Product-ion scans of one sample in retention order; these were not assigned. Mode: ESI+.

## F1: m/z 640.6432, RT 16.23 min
TOP: 311.311	312.315
HIGH: 133.044	135.023	149.039	199.183	211.141	329.321	330.326	606.428

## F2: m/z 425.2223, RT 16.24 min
TOP: 310.158	338.189	387.163
HIGH: 240.075	312.167	339.197	341.199	405.174	406.170
MID: 308.164

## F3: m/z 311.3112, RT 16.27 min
TOP: 256.262
HIGH: 164.869	186.872	194.895	195.952	214.921
MID: 166.898	168.903	231.950	238.876

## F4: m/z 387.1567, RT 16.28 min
TOP: 149.018
HIGH: 129.048	167.028	227.124	241.174	259.186	268.107	325.286
MID: 310.158	346.037

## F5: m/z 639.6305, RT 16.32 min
TOP: 311.310	329.321
HIGH: 133.044	213.199	312.312
MID: 149.039	241.232	259.242	295.278	606.426

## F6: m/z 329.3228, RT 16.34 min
TOP: 174.987	285.275
HIGH: 169.130	183.096	244.791	268.262	326.296
MID: 242.112	282.276	286.278

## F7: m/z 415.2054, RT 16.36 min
TOP: 211.140	256.082	271.154	310.157	311.157	338.188	370.199	388.210	397.292	413.264

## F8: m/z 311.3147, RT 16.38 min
TOP: 154.916	202.888	208.879	230.886	256.261
HIGH: 169.936	184.082	189.043	190.921	215.933

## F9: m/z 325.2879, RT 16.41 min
TOP: 242.797	244.794	279.091	285.276	325.290
HIGH: 183.098	209.112	251.182	262.803	280.099

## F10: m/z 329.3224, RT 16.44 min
TOP: 270.276
HIGH: 164.824	170.911	180.905	200.862	208.835	210.078	215.971	243.849	262.801

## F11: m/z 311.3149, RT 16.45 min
TOP: 254.865	256.262
HIGH: 131.966	272.029	272.876	277.214	279.229	295.224
MID: 254.243	273.876

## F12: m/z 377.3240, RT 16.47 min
TOP: 250.083	255.229	261.016	279.029	282.277	295.192	297.151	313.202	355.193
HIGH: 314.803

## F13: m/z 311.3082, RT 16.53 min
TOP: 254.865	256.260	272.876
HIGH: 185.957	213.861	227.833	233.187	268.016	274.088	279.227

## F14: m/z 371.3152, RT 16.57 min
TOP: 210.004	253.994
HIGH: 189.872	192.957	222.829	223.038	241.065	256.260	278.879	368.386

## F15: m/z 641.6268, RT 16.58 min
TOP: 311.310	329.321
HIGH: 119.029	133.044	149.038	312.310
MID: 127.088	143.120	606.429	639.634

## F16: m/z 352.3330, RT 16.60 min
TOP: 227.196
HIGH: 111.109	137.039	172.857	181.999	195.956	241.896	253.997	256.258	256.821

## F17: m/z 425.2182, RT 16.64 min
TOP: 133.045	155.979	169.997	184.013
HIGH: 210.101	211.947	224.119	293.836	320.833	367.849

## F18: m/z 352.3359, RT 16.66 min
TOP: 311.311	329.322
HIGH: 312.314	330.324	352.339
MID: 127.088	227.215	309.294
LOW: 185.167	199.183

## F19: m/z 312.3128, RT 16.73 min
TOP: 165.866	256.260
HIGH: 164.870	168.863	178.998	182.090	185.888	191.036	209.112	225.837

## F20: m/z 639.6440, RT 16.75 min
TOP: 311.310	329.322	387.309	507.316	605.429	606.431
HIGH: 330.323	405.321	509.318	595.433

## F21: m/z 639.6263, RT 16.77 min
TOP: 311.311	329.321
HIGH: 119.028	133.044	199.182	310.297	639.626
MID: 149.039	171.151	313.291

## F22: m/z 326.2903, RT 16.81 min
TOP: 279.092
HIGH: 162.828	180.905	195.132	215.865	244.794	244.884	297.254
MID: 183.962	250.853

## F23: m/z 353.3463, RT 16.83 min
TOP: 311.311	329.322
HIGH: 312.313	330.325
MID: 185.167	309.295
LOW: 241.232	255.247	259.241	313.312

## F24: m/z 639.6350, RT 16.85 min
TOP: 149.041	311.311	312.313
HIGH: 133.044	157.136	171.151	211.140	241.231	329.323	639.633

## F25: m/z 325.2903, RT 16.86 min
TOP: 279.090
HIGH: 136.035	162.827	172.856	184.972	187.866	190.835	215.859	226.844	269.152

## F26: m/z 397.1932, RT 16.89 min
TOP: 155.981	166.995	187.020	204.896	238.825	253.997	271.010	307.133	309.147	341.238

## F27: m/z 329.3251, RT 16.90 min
TOP: 285.277
HIGH: 174.986	183.096	244.793	254.864	270.277	311.312	313.272	325.288	329.323

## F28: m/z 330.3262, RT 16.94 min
TOP: 211.140	219.961	250.874	270.276	282.274	285.275	286.280
HIGH: 219.938	254.867	286.831

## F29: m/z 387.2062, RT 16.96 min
TOP: 149.017
MID: 167.029	241.177	259.185	297.143	329.845	329.877	355.182	358.688	367.265

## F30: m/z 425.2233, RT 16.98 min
TOP: 310.156	338.190	387.160
HIGH: 191.958	282.277	335.186	339.197	405.172
MID: 311.160	341.195

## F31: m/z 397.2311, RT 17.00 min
TOP: 310.155
HIGH: 195.117	268.109	311.162	335.190	336.193	338.194	356.068	356.200	377.323

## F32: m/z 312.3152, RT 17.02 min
TOP: 256.260
HIGH: 254.864
MID: 212.928	225.060	227.196	245.222	254.247	272.874	279.234	290.884

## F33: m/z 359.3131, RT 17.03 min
TOP: 211.140	221.913	293.041	325.291	326.292	341.303
HIGH: 283.259	294.045	298.859	328.875

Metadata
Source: Aspergillus terreus
Acquired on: impact II
Medium: YPD
Method: impact II
Strain: NIH2624
Project: Aspergillus terreus NIH2624 in different media
Keywords: Aspergillus terreus NIH2624, Aspergillus
MassIVE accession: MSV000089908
